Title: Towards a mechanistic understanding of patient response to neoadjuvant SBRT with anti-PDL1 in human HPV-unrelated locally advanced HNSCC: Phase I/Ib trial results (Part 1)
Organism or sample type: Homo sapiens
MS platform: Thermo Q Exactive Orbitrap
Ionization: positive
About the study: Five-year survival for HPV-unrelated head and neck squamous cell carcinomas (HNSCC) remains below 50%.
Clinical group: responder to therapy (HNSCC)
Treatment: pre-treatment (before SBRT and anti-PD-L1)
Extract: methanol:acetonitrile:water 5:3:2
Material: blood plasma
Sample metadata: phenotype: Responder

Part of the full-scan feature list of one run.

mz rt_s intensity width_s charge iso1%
102.533 228 2.3e5 2 - -
112.518 228 2.2e5 12 - -
91.007 228 1.9e5 5 - -
224.988 228 1.8e5 12 - -
125.038 228 1.4e5 4 - -
103.032 228 1.3e5 1 - -
193.504 228 1.3e5 1 - -
134.032 228 8.7e4 1 - -
169.046 228 6.4e4 2 - -
180.044 228 3.6e5 8 - -
400.764 228 3.5e5 4 2 40
140.996 228 3.3e5 2 - -
279.647 228 3.3e5 2 - -
418.748 228 3.3e5 2 - -
143.981 228 3.1e5 5 - -
237.020 228 3.0e5 7 - -
407.757 228 2.9e5 8 - -
132.032 228 2.8e5 2 - -
288.633 228 2.7e5 4 - -
354.932 228 2.5e5 2 - -
478.293 228 2.5e5 3 - -
182.022 228 2.4e5 2 - -
756.553 228 2.4e5 3 1 50
98.962 228 2.3e5 7 - -
181.988 228 2.3e5 9 - -
410.762 228 2.2e5 3 - -
134.530 228 2.2e5 2 - -
732.553 228 2.2e5 4 - -
182.962 228 2.2e5 8 - -
420.764 228 1.9e5 3 - -
140.986 228 1.8e5 2 - -
221.994 228 1.8e5 4 - -
391.778 228 1.8e5 3 - -
412.777 228 1.7e5 3 2 45
545.343 228 1.7e5 3 - -
133.993 228 1.7e5 10 - -
191.014 228 1.6e5 4 - -
69.995 228 1.5e5 8 - -
165.991 228 1.5e5 5 - -
768.589 228 1.5e5 4 - -
478.329 228 1.4e5 6 - -
289.631 228 1.4e5 4 - -
759.637 228 1.4e5 2 - -
143.959 228 1.4e5 2 - -
180.022 228 1.3e5 2 - -
411.769 228 1.3e5 3 - -
785.651 228 1.2e5 4 - -
208.015 228 1.2e5 3 - -
419.756 228 1.2e5 5 - -
169.977 228 1.1e5 1 - -
150.988 228 1.1e5 7 - -
203.022 228 1.0e5 2 - -
152.047 228 9.6e4 1 - -
130.035 228 8.4e4 1 - -
129.536 228 6.8e4 1 - -
92.504 228 6.1e4 1 - -
689.559 228 1.1e5 6 - -
811.668 228 9.5e4 4 - -
125.000 228 8.8e4 4 - -
138.055 229 3.2e5 2 - -
120.026 229 1.3e5 5 - -
675.543 229 2.3e5 4 1 32
112.517 229 9.4e4 8 - -
407.249 229 2.9e5 6 - -
546.355 229 2.1e5 6 - -
342.278 229 1.7e5 4 - -
87.510 229 1.4e5 6 - -
352.291 229 1.4e5 6 - -
380.256 229 1.4e5 5 - -
310.154 229 1.3e5 6 - -
729.590 229 1.0e5 6 - -
287.633 230 3.4e5 9 - -
813.683 230 1.2e5 4 - -
108.523 230 1.2e5 9 - -
115.016 230 1.2e5 7 - -
542.322 230 8.2e4 3 - -
168.999 230 2.2e5 15 - -
125.530 230 2.1e5 7 - -
280.655 230 1.6e5 6 - -
108.525 230 1.1e5 8 - -
142.987 230 7.2e4 3 - -
311.163 230 9.3e4 5 - -
301.168 230 7.6e4 3 - -
152.047 230 7.4e4 2 - -
208.021 230 6.6e4 4 - -
114.017 231 3.4e5 8 - -
133.033 231 3.4e5 3 - -
124.957 231 2.1e5 14 - -
137.038 231 1.5e5 8 - -
91.009 231 1.2e5 7 - -
82.023 231 1.0e5 8 - -
100.012 231 9.5e4 9 - -
116.015 231 8.7e4 5 - -
185.989 231 8.6e4 13 - -
107.026 231 6.8e4 3 - -
216.981 231 5.7e4 3 - -
89.009 231 2.4e5 8 - -
200.012 231 1.6e5 15 - -
82.066 231 1.4e5 13 - -
196.993 231 1.4e5 18 - -
302.176 231 1.3e5 7 - -
166.004 231 1.1e5 6 - -
108.962 231 9.4e4 8 - -
142.991 231 8.9e4 13 - -
205.082 231 8.7e4 5 - -
171.959 231 8.3e4 5 - -
212.986 231 8.1e4 8 - -
195.020 231 7.8e4 10 - -
143.959 231 7.7e4 5 - -
118.028 231 7.2e4 3 - -
332.673 231 6.0e4 1 - -
150.996 231 3.0e5 15 - -
165.983 231 2.8e5 16 - -
497.343 231 2.2e5 7 - -
568.339 231 2.1e5 5 - -
157.989 231 1.6e5 19 - -
154.967 231 1.6e5 8 - -
331.675 231 1.5e5 6 - -
192.022 231 1.4e5 14 - -
176.953 231 1.4e5 16 - -
289.641 231 1.3e5 3 - -
82.639 231 1.3e5 8 - -
98.014 231 1.2e5 14 - -
131.022 231 1.2e5 3 - -
83.487 231 1.2e5 4 - -
219.976 231 1.2e5 8 - -
199.015 231 1.1e5 11 - -
140.011 231 1.0e5 10 - -
302.019 231 8.1e4 9 - -
100.957 231 7.7e4 2 - -
188.978 231 7.3e4 15 - -
239.118 231 7.2e4 4 - -
178.949 231 6.9e4 19 - -
169.997 231 6.7e4 14 - -
508.376 231 6.5e4 3 - -
70.992 231 6.4e4 4 - -
153.033 231 6.2e4 3 - -
494.324 231 5.9e4 6 - -
179.991 231 5.1e4 3 - -
117.028 232 1.3e5 6 - -
110.072 232 8.2e4 2 - -
166.065 232 6.3e4 6 - -
93.504 232 5.3e4 4 - -
127.972 232 6.2e4 19 - -
342.015 232 1.7e5 6 - -
659.834 232 9.9e4 3 - -
344.014 232 9.3e4 9 - -
182.033 232 6.9e4 6 - -
204.087 232 4.6e4 4 - -
371.327 233 1.2e5 5 - -
512.335 233 1.2e5 4 - -
225.987 233 7.3e4 4 - -
293.098 233 6.4e4 3 - -
122.072 233 6.1e4 3 - -
198.011 233 5.6e4 4 - -
142.123 233 5.2e4 2 - -
80.050 233 2.1e5 20 - -
310.663 233 1.4e5 7 - -
378.242 233 1.0e5 6 - -
111.092 233 7.8e4 11 - -
569.343 233 6.9e4 3 - -
367.991 233 6.8e4 4 - -
146.118 233 6.1e4 3 - -
171.006 233 5.3e4 3 - -
126.066 233 4.3e4 4 - -
399.764 233 3.3e5 9 2 49
177.087 233 2.6e5 16 - -
408.258 233 1.4e5 3 - -
190.979 233 1.4e5 13 - -
656.225 233 1.3e5 8 - -
124.041 233 1.2e5 9 - -
370.355 233 1.0e5 8 - -
657.226 233 9.5e4 10 - -
85.040 233 6.3e4 3 - -
129.102 233 5.9e4 2 - -
181.072 233 5.8e4 27 - -
197.992 233 5.2e4 3 - -
172.097 233 4.9e4 6 - -
94.546 234 2.7e5 9 - -
582.207 234 2.2e5 22 - -
102.067 234 1.9e5 25 - -
95.061 234 1.0e5 9 - -
123.045 234 7.2e4 8 - -
127.050 234 7.1e4 5 - -
192.062 234 7.1e4 9 - -
111.067 234 5.5e4 4 - -
141.066 234 5.3e4 2 - -
125.082 234 5.0e4 4 - -
296.146 234 1.9e5 6 - -
119.014 234 1.8e5 15 - -
217.105 234 1.1e5 8 - -
109.102 234 6.2e4 3 - -
72.938 235 1.8e5 3 - -
311.633 235 9.1e4 5 - -
159.986 235 5.7e4 5 - -
206.021 235 8.5e4 9 - -
330.675 236 1.1e5 8 - -
84.067 236 6.9e4 7 - -
69.495 236 6.9e4 3 - -
169.977 236 3.0e5 10 - -
119.523 236 2.9e5 7 - -
179.014 236 1.2e5 7 - -
222.016 236 1.1e5 7 - -
242.022 236 9.5e4 9 - -
192.976 236 7.3e4 13 - -
367.991 236 6.6e4 13 - -
339.855 236 5.1e4 4 - -
129.536 236 1.8e5 7 - -
486.960 236 1.4e5 8 - -
282.910 236 1.3e5 9 - -
203.022 236 7.4e4 9 - -
143.011 236 5.1e4 2 - -
184.933 236 5.0e4 2 - -
96.962 237 3.1e5 7 - -
131.035 237 2.3e5 7 - -
137.000 237 2.2e5 6 - -
105.091 237 1.7e5 30 - -
133.927 237 1.7e5 7 - -
160.984 237 1.6e5 16 - -
287.889 237 1.6e5 7 - -
139.963 237 1.6e5 8 - -
157.006 237 1.3e5 7 - -
183.982 237 1.3e5 4 - -
329.006 237 1.2e5 8 - -
169.006 237 1.2e5 8 - -
67.997 237 1.1e5 4 - -
128.514 237 1.0e5 2 - -
174.999 237 9.1e4 5 - -
247.943 237 8.7e4 9 - -
239.011 237 8.5e4 4 - -
82.015 237 8.4e4 23 - -
197.001 237 7.5e4 9 - -
89.012 237 7.2e4 7 - -
135.530 237 7.2e4 5 - -
115.017 237 6.7e4 7 - -
341.923 237 6.7e4 3 - -
299.258 237 6.6e4 6 - -
100.957 237 6.5e4 11 - -
197.013 237 5.8e4 5 - -
194.975 237 5.7e4 4 - -
312.943 237 5.6e4 8 - -
87.045 237 4.9e4 4 - -
135.117 237 4.9e4 2 - -
142.986 237 4.5e4 2 - -
308.858 237 1.4e5 7 - -
133.033 237 1.3e5 5 - -
100.051 237 1.1e5 18 - -
310.855 237 1.0e5 7 - -
168.066 237 6.3e4 9 - -
142.959 237 5.8e4 5 - -
106.050 237 5.7e4 3 - -
173.953 237 5.6e4 4 - -
162.076 237 4.8e4 2 - -
90.006 237 2.3e5 5 - -
132.004 237 8.6e4 20 - -
101.035 237 7.5e4 12 - -
153.915 237 7.2e4 6 - -
241.002 237 6.6e4 8 - -
165.007 237 6.0e4 6 - -
318.886 238 3.4e5 6 - -
211.987 238 3.1e5 8 - -
183.985 238 3.0e5 7 - -
99.013 238 2.7e5 7 - -
119.026 238 2.4e5 8 - -
175.492 238 1.9e5 6 - -
109.377 238 1.9e5 4 - -
201.991 238 1.7e5 8 - -
234.956 238 1.6e5 11 - -
87.056 238 1.3e5 12 - -
170.985 238 1.2e5 3 - -
190.967 238 1.2e5 10 - -
139.999 238 1.1e5 6 - -
193.504 238 1.0e5 9 - -
198.010 238 9.9e4 3 - -
326.920 238 9.6e4 6 - -
89.004 238 9.6e4 8 - -
103.032 238 9.3e4 11 - -
120.015 238 8.5e4 6 - -
296.038 238 8.1e4 5 - -
216.983 238 8.0e4 8 - -
135.992 238 7.9e4 9 - -
113.519 238 7.6e4 10 - -
171.076 238 7.1e4 13 - -
138.495 238 7.0e4 6 - -
240.180 238 6.7e4 16 - -
124.076 238 6.5e4 5 - -
209.946 238 6.5e4 4 - -
159.989 238 6.3e4 12 - -
186.076 238 6.3e4 31 - -
231.993 238 6.2e4 8 - -
115.051 238 5.5e4 6 - -
115.076 238 5.4e4 2 - -
447.117 238 5.1e4 3 - -
175.954 238 5.1e4 6 - -
90.008 238 3.7e5 7 - -
72.938 238 3.2e5 8 - -
114.964 238 2.8e5 6 - -
173.956 238 1.6e5 6 - -
227.011 238 1.3e5 5 - -
481.981 238 1.2e5 6 - -
320.884 238 1.1e5 9 - -
219.500 238 8.6e4 8 - -
92.504 238 7.7e4 7 - -
87.005 238 7.6e4 11 - -
118.028 238 7.1e4 5 - -
131.032 238 4.6e4 3 - -
122.964 238 1.3e5 6 - -
537.166 238 8.5e4 18 - -
100.933 238 5.9e4 2 - -
114.961 238 4.7e4 3 - -
99.011 239 1.1e5 7 - -
108.524 239 7.7e4 5 - -
156.102 239 4.6e4 2 - -
161.494 239 9.6e4 5 - -
134.045 239 5.8e4 6 - -
125.972 239 5.4e4 3 - -
117.960 240 2.1e5 23 - -
111.081 240 4.2e4 2 - -
166.991 240 2.5e5 17 - -
193.989 240 2.0e5 7 - -
112.967 240 1.1e5 15 - -
184.989 240 8.9e4 8 - -
112.087 240 8.3e4 17 - -
128.514 240 6.3e4 4 - -
71.061 240 5.8e4 2 - -
313.928 240 5.8e4 9 - -
179.991 240 5.7e4 10 - -
162.076 240 4.6e4 12 - -
161.050 240 4.3e4 2 - -
165.994 240 1.4e5 10 - -
109.989 240 1.0e5 3 - -
212.012 240 1.0e5 9 - -
331.915 240 8.2e4 5 - -
330.915 240 7.0e4 4 - -
559.131 240 6.8e4 17 - -
153.033 240 6.6e4 7 - -
200.033 240 6.4e4 11 - -
166.064 240 6.3e4 3 - -
658.224 240 6.1e4 3 - -
202.029 240 5.9e4 14 - -
159.986 240 5.6e4 7 - -
381.986 240 5.5e4 4 - -
94.066 240 5.0e4 5 - -
138.991 240 4.9e4 3 - -
154.938 240 4.5e4 3 - -
160.097 240 3.9e4 3 - -
192.062 241 5.9e4 7 - -
202.509 241 5.9e4 5 - -
197.992 241 4.3e4 12 - -
109.076 241 5.1e4 2 - -
322.078 241 4.2e4 3 - -
178.086 241 3.8e4 4 - -
138.480 242 7.0e4 4 - -
129.102 242 4.6e4 7 - -
509.189 242 8.3e4 13 - -
584.205 242 7.7e4 12 - -
194.118 242 7.0e4 21 - -
229.012 242 6.0e4 7 - -
235.092 242 4.9e4 13 - -
191.962 242 4.8e4 5 - -
667.175 242 4.6e4 10 - -
341.923 242 4.4e4 2 - -
126.092 242 3.4e4 4 - -
583.208 242 1.1e5 2 - -
168.016 242 9.6e4 23 - -
485.112 242 6.4e4 14 - -
111.537 243 4.7e4 7 - -
117.055 243 4.1e4 5 - -
188.512 243 4.1e4 4 - -
69.496 243 3.6e4 2 - -
297.242 243 3.4e4 4 - -
594.158 244 4.6e4 8 - -
329.030 244 6.4e4 9 - -
124.544 244 4.6e4 4 - -
111.067 244 4.6e4 10 - -
131.053 244 4.4e4 9 - -
175.013 244 3.6e4 2 - -
94.546 244 2.2e5 12 - -
108.056 244 4.2e4 17 - -
125.964 245 6.9e4 10 - -
83.050 245 5.6e4 3 - -
288.004 245 5.2e4 7 - -
175.957 245 4.2e4 4 - -
197.001 245 4.0e4 5 - -
83.040 245 3.6e4 2 - -
140.071 246 8.0e4 18 - -
538.146 246 4.0e4 4 - -
241.104 246 7.7e4 24 - -
328.983 246 5.0e4 5 - -
159.006 246 4.5e4 12 - -
82.639 246 4.3e4 2 - -
147.065 246 3.8e4 5 - -
83.487 246 3.7e4 1 - -
120.081 246 3.1e4 2 - -
173.078 246 1.9e5 18 - -
112.520 246 1.6e5 7 - -
156.984 246 1.0e5 9 - -
381.986 246 5.3e4 5 - -
70.041 246 4.3e4 13 - -
228.232 246 3.9e4 3 - -
